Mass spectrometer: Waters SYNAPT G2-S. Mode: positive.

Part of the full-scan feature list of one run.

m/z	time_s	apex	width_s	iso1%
212.103	283	1.2e3	9	-
141.066	283	1.1e3	13	-
104.071	283	1.1e3	11	-
337.089	283	9.5e2	16	-
165.974	283	6.0e2	14	-
745.518	283	5.7e2	9	-
751.083	283	5.3e2	6	47
341.026	283	5.3e2	14	-
168.044	283	4.5e2	14	-
311.159	284	2.2e3	8	20
213.099	284	1.1e3	8	-
726.537	284	9.5e2	8	49
163.968	284	8.6e2	12	-
601.525	284	6.6e2	7	-
158.093	284	6.3e2	9	-
620.505	284	5.7e2	9	-
792.044	284	5.0e2	8	-
293.080	284	4.6e2	9	-
790.548	284	4.5e2	5	48
166.097	284	4.0e2	9	-
626.077	285	2.0e3	10	20
128.018	285	1.4e3	15	-
127.039	285	1.1e3	11	-
746.517	285	7.8e2	9	-
503.061	285	7.3e2	15	-
139.050	285	6.9e2	9	-
228.144	285	5.9e2	6	-
789.550	285	5.4e2	8	-
696.358	285	3.9e2	11	-
121.040	285	3.8e2	6	-
130.086	287	2.0e3	15	-
751.093	287	9.8e2	4	-
293.062	287	8.1e2	9	-
255.101	287	4.8e2	9	-
240.053	287	3.8e2	12	-
811.028	288	2.1e3	5	-
813.026	288	8.9e2	8	-
435.986	288	7.3e2	5	-
848.983	288	7.3e2	3	-
348.929	289	1.5e3	3	-
